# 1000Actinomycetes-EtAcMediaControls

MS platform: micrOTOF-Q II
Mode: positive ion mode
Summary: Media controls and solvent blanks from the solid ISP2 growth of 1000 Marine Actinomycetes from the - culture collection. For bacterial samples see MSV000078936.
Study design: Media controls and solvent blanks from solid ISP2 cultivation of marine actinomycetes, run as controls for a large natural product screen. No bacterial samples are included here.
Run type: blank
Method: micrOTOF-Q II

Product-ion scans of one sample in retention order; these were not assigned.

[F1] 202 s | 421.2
147.0;5.2,203.0;5.6,221.1;11.7,321.1;79.8,322.1;10.6,421.2;100.0

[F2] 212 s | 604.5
172.1;10.3,434.0;13.8,549.1;38.6,604.5;100.0

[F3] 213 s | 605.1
172.1;3.1,204.1;2.1,306.9;2.0,434.0;4.5,549.1;5.5,605.1;100.0,605.5;13.4

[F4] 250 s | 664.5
225.2;2.3,268.3;7.0,269.3;2.1,299.3;4.6,521.5;10.3,522.5;3.3,523.5;100.0,524.5;38.4,525.5;6.9

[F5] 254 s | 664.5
268.3;5.2,299.3;7.3,521.4;14.2,522.5;3.9,523.5;100.0,524.5;40.5,525.5;5.9

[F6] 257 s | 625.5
237.2;5.4,333.3;14.4,351.3;60.2,352.3;41.9,357.3;10.3,365.3;27.7,366.3;16.6,369.3;61.6,370.3;24.8,371.3;24.6,383.3;35.9,384.3;8.6,387.3;24.2,388.3;5.5,401.3;6.8,607.5;12.6,625.6;100.0

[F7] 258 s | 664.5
268.3;5.0,299.3;7.0,521.5;11.9,522.5;3.8,523.5;100.0,524.5;44.2,525.5;8.2

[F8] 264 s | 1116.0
546.5;100.0,547.5;26.7,548.5;5.1,568.5;12.0,569.5;4.0,708.5;5.5

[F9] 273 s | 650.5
254.2;5.6,299.3;5.5,397.3;12.0,509.5;100.0,510.5;32.6,511.5;10.1

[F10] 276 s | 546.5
528.5;13.9,529.5;10.9,546.5;100.0

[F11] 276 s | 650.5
397.3;10.8,509.5;100.0,510.5;52.3,511.5;5.8,647.5;7.0

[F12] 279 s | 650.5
268.3;3.6,299.3;4.9,397.3;4.9,415.3;4.7,509.5;100.0,510.5;48.2,511.5;11.6

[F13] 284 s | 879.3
172.1;4.3,286.0;4.3,471.1;100.0,472.1;19.6,473.1;44.0,474.1;6.8,475.1;2.7

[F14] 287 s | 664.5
225.2;4.3,268.3;6.8,299.3;6.2,521.5;10.8,522.5;5.9,523.5;100.0,524.5;54.0,525.5;8.8

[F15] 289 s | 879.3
286.0;3.3,471.1;100.0,472.1;15.4,473.1;39.3,474.1;7.9,475.1;5.9

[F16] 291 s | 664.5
268.3;4.8,521.5;13.1,522.5;5.4,523.5;100.0,524.5;43.9,525.5;13.8,661.5;3.3,664.4;3.5

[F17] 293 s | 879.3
172.1;6.0,286.0;5.5,287.0;5.0,288.0;3.9,471.1;100.0,472.1;22.1,473.1;46.2,474.1;10.4,475.1;5.6

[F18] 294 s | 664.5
268.3;9.2,521.4;11.1,522.5;6.6,523.5;100.0,524.5;41.7,525.5;5.4,664.4;7.7

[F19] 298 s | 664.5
268.3;6.1,299.3;8.7,521.5;11.8,522.5;5.6,523.5;100.0,524.5;43.1,525.5;7.1,661.5;5.1,664.5;6.5

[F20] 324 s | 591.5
589.4;5.2,591.5;100.0

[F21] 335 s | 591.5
299.3;2.7,589.4;2.7,591.5;100.0

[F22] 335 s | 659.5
591.5;100.0,592.5;34.2,593.5;13.2

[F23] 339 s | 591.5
299.3;2.2,591.5;100.0

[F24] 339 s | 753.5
751.5;3.1,753.5;100.0

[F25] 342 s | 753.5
585.3;2.1,683.5;2.7,751.5;2.2,753.5;100.0

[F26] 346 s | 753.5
585.3;5.1,751.5;5.1,753.5;100.0

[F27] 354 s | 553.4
263.2;4.9,313.2;100.0,314.2;15.8,315.2;6.0,550.6;9.9,551.5;2.4,551.6;6.9,553.4;41.2

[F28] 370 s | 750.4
655.3;2.1,683.5;2.3,693.3;10.4,694.4;5.4,695.3;3.9,709.4;100.0,710.4;36.5,711.4;52.0,712.4;12.0,750.4;2.0

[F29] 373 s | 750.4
653.3;2.4,681.5;2.9,683.5;2.6,693.3;8.6,694.3;2.8,695.4;4.3,709.4;100.0,710.4;36.2,711.4;42.2,712.4;14.3,713.4;2.4

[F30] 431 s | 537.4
537.4;100.0
